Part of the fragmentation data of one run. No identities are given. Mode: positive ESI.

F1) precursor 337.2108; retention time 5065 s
109.1053 [21] | 147.1438 [7] | 150.0489 [10] | 165.1293 [12] | 179.1656 [52] | 179.9305 [7] | 195.2123 [12] | 207.1825 [9] | 211.1002 [14] | 225.2561 [20] | 240.8363 [18] | 253.1581 [39] | 275.2603 [17] | 277.3044 [77] | 278.2008 [24] | 279.3099 [72] | 282.1326 [8] | 293.8297 [38] | 295.2736 [41] | 299.2985 [8] | 320.3892 [100]

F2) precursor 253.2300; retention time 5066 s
138.1539 [40] | 139.0925 [20] | 141.1012 [13] | 153.1943 [19] | 154.1875 [28] | 193.2233 [4] | 195.2475 [11] | 196.2341 [78] | 210.2363 [6] | 211.2003 [18] | 235.2636 [100] | 236.2933 [54]

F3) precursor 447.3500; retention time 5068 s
141.1487 [60] | 235.2488 [7] | 289.1616 [85] | 290.0416 [4] | 307.3612 [31] | 343.1290 [5] | 387.3598 [6] | 389.3433 [6] | 429.3675 [31] | 430.2901 [12] | 431.2229 [100]

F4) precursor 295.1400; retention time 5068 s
140.1474 [14] | 180.2020 [60] | 182.2186 [14] | 195.2327 [12] | 219.2758 [5] | 235.1904 [18] | 253.2390 [5] | 259.3116 [12] | 263.2673 [4] | 267.2331 [6] | 277.3055 [100] | 278.3011 [60]

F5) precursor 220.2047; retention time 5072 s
97.1354 [9] | 97.9699 [25] | 104.9905 [22] | 123.1101 [19] | 136.0984 [38] | 150.0642 [59] | 163.1822 [100] | 166.1022 [9] | 174.2145 [25] | 176.1347 [16] | 179.1455 [15] | 184.8805 [60] | 190.1493 [26] | 192.0086 [16] | 200.8495 [8]

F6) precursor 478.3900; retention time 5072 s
102.1274 [7] | 304.9031 [17] | 322.9140 [34] | 360.8381 [32] | 418.8552 [16] | 419.8517 [100]

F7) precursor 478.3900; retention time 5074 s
331.3716 [7] | 357.2582 [9] | 366.2724 [7] | 384.3819 [9] | 391.0812 [11] | 393.3061 [20] | 394.4030 [18] | 418.3178 [23] | 419.3022 [33] | 420.2789 [38] | 421.2001 [19] | 422.3785 [8] | 432.4290 [7] | 433.4412 [14] | 434.5277 [11] | 437.2241 [17] | 442.3963 [8] | 450.5387 [8] | 460.5319 [100] | 461.3983 [79] | 462.2934 [11] | 470.3326 [12]

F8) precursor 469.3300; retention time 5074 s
157.0857 [1] | 329.1712 [4] | 469.3273 [100]

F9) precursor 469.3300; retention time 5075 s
185.2108 [7] | 309.2238 [7] | 325.3938 [9] | 329.3133 [25] | 338.3896 [8] | 370.2672 [7] | 383.7053 [8] | 384.3539 [19] | 385.3055 [28] | 387.0550 [12] | 406.2504 [7] | 409.4902 [49] | 410.4197 [10] | 411.4272 [22] | 412.3266 [6] | 426.6530 [10] | 433.5291 [11] | 450.6880 [42] | 451.5097 [100] | 452.4566 [69] | 453.4367 [9] | 461.1692 [9]

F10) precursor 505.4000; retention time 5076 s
174.1894 [6] | 281.2126 [11] | 283.2148 [9] | 359.3445 [11] | 363.3252 [6] | 365.4010 [6] | 399.2785 [7] | 403.4813 [6] | 417.1375 [14] | 420.4735 [10] | 421.2958 [15] | 435.4861 [6] | 445.4911 [19] | 446.3909 [15] | 447.3380 [20] | 461.4808 [7] | 463.3998 [10] | 469.5231 [9] | 470.5564 [8] | 487.5820 [100] | 488.6785 [17] | 497.0794 [23]

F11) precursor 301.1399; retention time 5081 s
121.0966 [7] | 171.1657 [9] | 176.1624 [8] | 179.1939 [7] | 184.1826 [9] | 185.2021 [22] | 203.1883 [4] | 213.2333 [9] | 215.2098 [12] | 217.2515 [5] | 225.2694 [10] | 228.2345 [8] | 238.1694 [15] | 240.9436 [33] | 245.2396 [35] | 247.1658 [10] | 256.1891 [7] | 257.2411 [17] | 259.2378 [12] | 260.1675 [8] | 283.2112 [100] | 284.3546 [64]

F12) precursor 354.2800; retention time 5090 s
103.1315 [100] | 175.1934 [61] | 267.1315 [5] | 337.3865 [32]

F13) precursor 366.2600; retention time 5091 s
95.0846 [23] | 106.9157 [26] | 110.0603 [23] | 134.1699 [17] | 154.1198 [100] | 175.0135 [19] | 268.3018 [36] | 284.3002 [21] | 326.2751 [19] | 338.1814 [19] | 348.2171 [23] | 348.2540 [22] | 348.2827 [18]

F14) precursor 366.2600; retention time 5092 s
142.0429 [7] | 151.1865 [16] | 165.1821 [8] | 179.9330 [12] | 248.1380 [9] | 252.2959 [11] | 257.2737 [8] | 264.1582 [9] | 276.9723 [7] | 280.1180 [10] | 281.3326 [25] | 282.3156 [33] | 305.1259 [9] | 306.3172 [100] | 324.3934 [46] | 333.3375 [8] | 350.2898 [11] | 358.3514 [9]

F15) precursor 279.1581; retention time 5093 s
149.0476 [19] | 205.1143 [100]

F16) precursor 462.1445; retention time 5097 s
443.5070 [6] | 445.2979 [100] | 445.9438 [8]

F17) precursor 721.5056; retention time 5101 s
184.1706 [68] | 533.7163 [14] | 580.7316 [12] | 594.7571 [14] | 595.5933 [48] | 597.7042 [25] | 605.4728 [11] | 615.0435 [12] | 617.7264 [16] | 636.1180 [34] | 636.9521 [21] | 645.7306 [12] | 661.5063 [45] | 662.5516 [19] | 663.6459 [35] | 677.7146 [14] | 679.8690 [11] | 686.1077 [15] | 702.8226 [47] | 703.8320 [100] | 704.7380 [35] | 705.4344 [11]

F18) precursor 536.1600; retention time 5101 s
149.0444 [41] | 167.0550 [15] | 221.0834 [9] | 223.0628 [8] | 239.0941 [6] | 281.0504 [54] | 299.0609 [100] | 302.9076 [6] | 320.9182 [15] | 322.9139 [8] | 341.0166 [7] | 344.9753 [16] | 358.8428 [10] | 359.0275 [15] | 415.0352 [50] | 417.8558 [41] | 433.8502 [4] | 434.8583 [8] | 451.8614 [11] | 476.7572 [9] | 476.8688 [78] | 503.1055 [7]

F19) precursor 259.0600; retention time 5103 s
129.0923 [5] | 140.0983 [5] | 156.1866 [4] | 160.1706 [5] | 162.2050 [100] | 175.1949 [7] | 185.1781 [86] | 185.9958 [16] | 200.2458 [32] | 201.2544 [15] | 217.2480 [24] | 221.9138 [6] | 227.1656 [5] | 229.2545 [43]

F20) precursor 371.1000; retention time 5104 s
104.9913 [5] | 116.9677 [27] | 195.0356 [100] | 268.9496 [7] | 285.0099 [11] | 310.9950 [6] | 352.3928 [50] | 353.3975 [13]

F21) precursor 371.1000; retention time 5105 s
259.2947 [5] | 329.0545 [4] | 353.4161 [10] | 355.1616 [100]

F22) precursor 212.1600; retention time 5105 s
124.1659 [5] | 126.1327 [62] | 137.1509 [10] | 153.1619 [60] | 154.1898 [89] | 155.1381 [100] | 159.0047 [8] | 168.1730 [8] | 169.1621 [10] | 194.2311 [86]

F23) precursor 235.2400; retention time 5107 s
118.9990 [4] | 132.1411 [28] | 138.1201 [100] | 151.0980 [5] | 153.1651 [28] | 165.1859 [11] | 175.2023 [32] | 176.1101 [7] | 178.1970 [93] | 178.9744 [9] | 191.2271 [4] | 193.1321 [51] | 193.7996 [4] | 217.2531 [60]

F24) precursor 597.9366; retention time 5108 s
278.2905 [8] | 371.4406 [13] | 490.6941 [9] | 496.9579 [9] | 510.7325 [11] | 512.5986 [20] | 513.3389 [42] | 514.0790 [9] | 519.5997 [8] | 523.5605 [11] | 536.8181 [12] | 537.6774 [41] | 538.5577 [25] | 539.5449 [44] | 540.4019 [26] | 541.4225 [19] | 555.5101 [8] | 561.7392 [11] | 579.6965 [74] | 580.6385 [100] | 581.6877 [58] | 590.4553 [12]

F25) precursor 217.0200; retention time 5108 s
98.9749 [1] | 111.0435 [1] | 112.0756 [1] | 114.0911 [1] | 143.0698 [1] | 155.0699 [5] | 156.1006 [1] | 157.0964 [1] | 157.9341 [4] | 158.0117 [2] | 158.9471 [7] | 160.1108 [1] | 161.0603 [1] | 173.0804 [3] | 174.9709 [1] | 175.1120 [1] | 175.9848 [1] | 180.1741 [1] | 189.0904 [1] | 199.1108 [1] | 199.1455 [1] | 217.0174 [100]

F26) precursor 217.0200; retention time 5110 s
111.1291 [8] | 126.8886 [8] | 147.1519 [12] | 155.0801 [23] | 157.1728 [100] | 158.0847 [84] | 158.9771 [14] | 173.2252 [20] | 174.0943 [20] | 175.1886 [34] | 176.0140 [44] | 176.8482 [5]

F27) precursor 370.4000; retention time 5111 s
199.2112 [7] | 236.9860 [10] | 239.8279 [11] | 274.2158 [7] | 280.7674 [9] | 282.1270 [25] | 285.1805 [47] | 286.2320 [20] | 289.3466 [22] | 298.3216 [12] | 311.3476 [32] | 312.3489 [24] | 324.3972 [18] | 326.3395 [8] | 327.2753 [32] | 328.3267 [28] | 329.2361 [48] | 335.3107 [16] | 353.3721 [100] | 353.9856 [8] | 355.2904 [11] | 361.1017 [7]

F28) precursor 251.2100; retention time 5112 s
139.1567 [34] | 140.1372 [7] | 149.1483 [5] | 152.1959 [11] | 169.1913 [8] | 177.1575 [5] | 178.2059 [7] | 180.2013 [27] | 181.1869 [7] | 192.2279 [11] | 194.2353 [70] | 195.2224 [9] | 209.1984 [13] | 233.2809 [100] | 234.2554 [52] | 235.0070 [5]

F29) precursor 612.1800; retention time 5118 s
149.0444 [12] | 221.0836 [19] | 222.0845 [5] | 223.0804 [7] | 239.0944 [14] | 241.0914 [5] | 281.0500 [7] | 283.0470 [4] | 285.0091 [11] | 286.0089 [4] | 287.0054 [7] | 299.0604 [13] | 300.0615 [6] | 301.0581 [11] | 355.0690 [61] | 356.0695 [36] | 357.0665 [100] | 402.9818 [5] | 417.0340 [11] | 420.9919 [5] | 491.0562 [5]

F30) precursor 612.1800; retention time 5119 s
221.2077 [4] | 283.2382 [6] | 355.2410 [57] | 356.2351 [49] | 357.2308 [100] | 357.9399 [5] | 371.2771 [6] | 373.3021 [5] | 527.4882 [5] | 552.5739 [5] | 554.8621 [5] | 579.4298 [9] | 593.8722 [11] | 594.9050 [24] | 595.7412 [7]

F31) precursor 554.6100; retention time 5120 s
296.3304 [26] | 297.3339 [37] | 298.3375 [5] | 300.3253 [3] | 301.3286 [4] | 535.5995 [19] | 536.6025 [5] | 554.6135 [100]

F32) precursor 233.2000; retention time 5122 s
110.8661 [7] | 135.0948 [16] | 137.1142 [7] | 147.0950 [4] | 148.0356 [7] | 149.1270 [15] | 173.0743 [87] | 174.0827 [8] | 175.2201 [14] | 176.2032 [71] | 177.2286 [31] | 178.1250 [8] | 187.2268 [15] | 189.2171 [4] | 190.0673 [9] | 192.0719 [6] | 206.1779 [6] | 215.2374 [61] | 216.2242 [100] | 217.2323 [5] | 218.1617 [29] | 219.2804 [4]

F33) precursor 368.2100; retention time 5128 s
132.1761 [100] | 308.2821 [4] | 351.4123 [6]

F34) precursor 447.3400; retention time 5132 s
141.1035 [43] | 149.1832 [5] | 289.1682 [73] | 307.3814 [24] | 343.3019 [5] | 387.2789 [6] | 389.4176 [5] | 429.4254 [22] | 430.4020 [13] | 431.3034 [100]

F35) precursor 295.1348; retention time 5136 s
151.1633 [23] | 155.2042 [13] | 168.2095 [14] | 193.1993 [23] | 211.2439 [21] | 236.1857 [21] | 239.0193 [100] | 239.8492 [21] | 252.2704 [13] | 263.1754 [15] | 279.0602 [29]

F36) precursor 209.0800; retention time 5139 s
149.0453 [63] | 151.1948 [8] | 152.0986 [17] | 167.1069 [38] | 191.1129 [100] | 192.0899 [5]

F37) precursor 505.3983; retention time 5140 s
253.1481 [10] | 281.2992 [11] | 305.3371 [8] | 331.3173 [6] | 359.4329 [8] | 387.2787 [9] | 391.3725 [6] | 401.0202 [7] | 417.1246 [7] | 420.2262 [14] | 421.0502 [9] | 423.2691 [6] | 445.4515 [25] | 447.4245 [27] | 460.5204 [7] | 461.4669 [10] | 462.3742 [8] | 463.3166 [22] | 470.5384 [9] | 487.5383 [100] | 488.5422 [24] | 497.2090 [28]

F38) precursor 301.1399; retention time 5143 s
134.0527 [13] | 139.0670 [6] | 140.0462 [15] | 151.0961 [9] | 155.0937 [6] | 170.9661 [30] | 175.1502 [9] | 187.0902 [12] | 218.2626 [7] | 219.1699 [6] | 241.2482 [84] | 243.1009 [23] | 244.2186 [40] | 245.1437 [26] | 257.2141 [23] | 259.1961 [8] | 265.2113 [6] | 267.3017 [21] | 283.1447 [100] | 284.2671 [69]

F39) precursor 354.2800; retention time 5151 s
103.1005 [100] | 175.1215 [58] | 267.0982 [8] | 337.3527 [39]

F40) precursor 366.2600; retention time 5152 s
151.1068 [20] | 154.1196 [100] | 172.1244 [18] | 268.2622 [21] | 268.2993 [34] | 282.7448 [17] | 285.2251 [21] | 299.7094 [19] | 320.1729 [19] | 336.8587 [19] | 348.2186 [34] | 348.3261 [21] | 353.8850 [20]

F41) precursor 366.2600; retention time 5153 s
107.0615 [6] | 153.1392 [9] | 157.0779 [8] | 212.2699 [10] | 221.1495 [12] | 225.2117 [6] | 226.2830 [14] | 267.1613 [9] | 281.2554 [16] | 282.2984 [20] | 285.0474 [6] | 294.3592 [14] | 306.3580 [62] | 307.2225 [18] | 308.3488 [36] | 309.2787 [31] | 311.3303 [9] | 321.3776 [25] | 322.3542 [19] | 330.3785 [8] | 348.3488 [100] | 349.3589 [76]

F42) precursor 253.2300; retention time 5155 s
139.0581 [37] | 140.1848 [18] | 141.8365 [4] | 182.1096 [28] | 193.0820 [11] | 197.1558 [14] | 211.0757 [48] | 236.2690 [100] | 237.0177 [12]

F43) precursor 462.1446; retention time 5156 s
377.3100 [5] | 444.4633 [12] | 445.2588 [100]

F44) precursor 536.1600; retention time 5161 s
149.0444 [39] | 167.0548 [15] | 221.0834 [9] | 223.0626 [10] | 239.0938 [6] | 281.0502 [54] | 299.0608 [100] | 302.9077 [7] | 320.9185 [12] | 322.9140 [6] | 341.0169 [5] | 344.9749 [13] | 358.8434 [8] | 359.0272 [15] | 415.0352 [50] | 417.8558 [35] | 433.8485 [5] | 434.8585 [6] | 451.8611 [8] | 476.7573 [9] | 476.8687 [70] | 503.1067 [8]

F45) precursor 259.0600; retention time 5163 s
129.1469 [6] | 149.1758 [5] | 156.1998 [5] | 157.1734 [7] | 162.1529 [100] | 175.1759 [5] | 185.2108 [97] | 196.1453 [6] | 200.2519 [48] | 201.1356 [5] | 211.1617 [6] | 213.1946 [13] | 215.1764 [7] | 217.2392 [35] | 223.1229 [8] | 229.2310 [29] | 230.2351 [20] | 231.1734 [5] | 232.2606 [6] | 240.2087 [20] | 241.2484 [73] | 242.1788 [29]

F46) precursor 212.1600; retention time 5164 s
97.0436 [14] | 138.1683 [15] | 139.1841 [67] | 149.1711 [6] | 152.1967 [81] | 155.1996 [69] | 184.2046 [5] | 194.2353 [100] | 195.1868 [22]

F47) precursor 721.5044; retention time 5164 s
184.0729 [100] | 185.0773 [8]

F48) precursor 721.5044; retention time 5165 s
184.2003 [67] | 493.5648 [11] | 575.6753 [9] | 595.6017 [48] | 597.6733 [40] | 606.7023 [10] | 623.7593 [9] | 634.7812 [11] | 636.4940 [24] | 637.3230 [14] | 660.8877 [36] | 661.8240 [25] | 662.9167 [23] | 675.6755 [14] | 677.8579 [12] | 678.9594 [12] | 684.6019 [9] | 685.7848 [16] | 692.4099 [10] | 702.9525 [51] | 703.8739 [100] | 704.8436 [36]

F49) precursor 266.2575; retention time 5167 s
112.9992 [17] | 140.1441 [30] | 155.0885 [5] | 167.2135 [100] | 167.9463 [17] | 206.2613 [14] | 210.1059 [27] | 249.2939 [19]

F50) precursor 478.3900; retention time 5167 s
102.1275 [5] | 304.9033 [15] | 322.9138 [30] | 360.8375 [28] | 418.8550 [19] | 419.8513 [100] | 478.3849 [5]

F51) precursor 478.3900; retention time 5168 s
357.2998 [8] | 361.0836 [9] | 374.7151 [7] | 391.3471 [5] | 393.2126 [23] | 394.1839 [11] | 402.4296 [4] | 415.3355 [6] | 417.9499 [11] | 418.9549 [31] | 420.1906 [28] | 421.3317 [11] | 432.5242 [9] | 433.4966 [11] | 434.4846 [7] | 437.3430 [6] | 443.3140 [6] | 450.5510 [5] | 460.5026 [100] | 461.5324 [58] | 469.3708 [6] | 470.4259 [5]

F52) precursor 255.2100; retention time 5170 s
113.0725 [27] | 123.1083 [36] | 127.0485 [18] | 139.1530 [92] | 153.1843 [63] | 156.1847 [91] | 181.2158 [80] | 182.2236 [52] | 199.2192 [34] | 213.0411 [100] | 214.0226 [18] | 221.2764 [18]

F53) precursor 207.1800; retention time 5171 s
111.1372 [6] | 119.1587 [6] | 124.1624 [87] | 125.1223 [28] | 137.1380 [6] | 138.1299 [62] | 138.9670 [6] | 141.1782 [5] | 148.0862 [15] | 149.1831 [19] | 150.1617 [100] | 151.1913 [27] | 161.2006 [13] | 163.1732 [6] | 164.1945 [43] | 165.1839 [32] | 166.2086 [22] | 167.1685 [5]

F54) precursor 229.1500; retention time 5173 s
169.1886 [100] | 171.1569 [21] | 187.1961 [6] | 211.2122 [73]

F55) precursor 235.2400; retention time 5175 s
118.1485 [100] | 136.1241 [4] | 138.1840 [20] | 175.1984 [6] | 193.1154 [15] | 217.2732 [14] | 218.2533 [4]

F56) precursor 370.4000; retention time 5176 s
132.1654 [35] | 161.1090 [14] | 195.0833 [13] | 227.1504 [22] | 251.2075 [9] | 253.0978 [9] | 269.2592 [11] | 270.2995 [12] | 285.0468 [41] | 286.1058 [11] | 292.3488 [10] | 295.2906 [18] | 298.3181 [14] | 307.2339 [12] | 310.3102 [62] | 311.3693 [24] | 312.2889 [41] | 313.3087 [14] | 326.2051 [19] | 329.2780 [38] | 353.4351 [100] | 355.2452 [12]

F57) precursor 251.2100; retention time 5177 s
117.0760 [4] | 124.1185 [14] | 138.1431 [5] | 139.1226 [11] | 140.1279 [5] | 153.1810 [12] | 154.1260 [100] | 180.2071 [10] | 191.2029 [13] | 193.2329 [12] | 194.1993 [29] | 205.2440 [5] | 233.2287 [34] | 234.2813 [25]

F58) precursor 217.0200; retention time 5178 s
135.1381 [7] | 157.1673 [100] | 158.1432 [40] | 159.1780 [5] | 171.1516 [6] | 173.1996 [22] | 175.1392 [7] | 176.1153 [22] | 180.9537 [8] | 199.1915 [59] | 200.2253 [12]

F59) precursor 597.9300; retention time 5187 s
370.4178 [8] | 371.3816 [12] | 428.2740 [8] | 453.4301 [10] | 495.5469 [18] | 506.5238 [13] | 513.2565 [68] | 521.5377 [10] | 524.9335 [13] | 537.6716 [30] | 538.4604 [30] | 539.8176 [29] | 541.5161 [8] | 553.3297 [22] | 554.5477 [10] | 555.6012 [7] | 561.6501 [8] | 562.7338 [26] | 568.1903 [10] | 579.8040 [77] | 580.7234 [100] | 581.7548 [68]

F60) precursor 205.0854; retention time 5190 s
145.1526 [7] | 147.0614 [23] | 149.0700 [100] | 164.1420 [22] | 177.1667 [7] | 185.1544 [8]

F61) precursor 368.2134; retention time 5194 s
132.1588 [100] | 351.4271 [7]

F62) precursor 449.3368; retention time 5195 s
97.1012 [62] | 109.1008 [92] | 123.1162 [100] | 137.1333 [55] | 138.0002 [52] | 166.9533 [46] | 179.0262 [84] | 180.2029 [43] | 184.9454 [40] | 196.8306 [56] | 320.3805 [44] | 320.9288 [47] | 329.1101 [48]

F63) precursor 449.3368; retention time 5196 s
290.3549 [9] | 291.3571 [9] | 361.3737 [5] | 387.4126 [6] | 389.3561 [23] | 390.2668 [12] | 393.0953 [9] | 403.7499 [8] | 405.4488 [10] | 407.3389 [7] | 408.2887 [4] | 431.4675 [100] | 432.5291 [32] | 433.3167 [26]

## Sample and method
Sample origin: Homo sapiens
MS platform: LTQ Orbitrap Velos
Study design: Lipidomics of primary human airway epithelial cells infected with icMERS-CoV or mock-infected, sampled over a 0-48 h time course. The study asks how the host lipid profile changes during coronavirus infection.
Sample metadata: time: 24 h; material: primary human airway epithelial cells; method: lipidomics LC-MS/MS positive mode, HSS T3 column, LTQ Orbitrap Velos; treatment: icMERS-CoV infection
Project: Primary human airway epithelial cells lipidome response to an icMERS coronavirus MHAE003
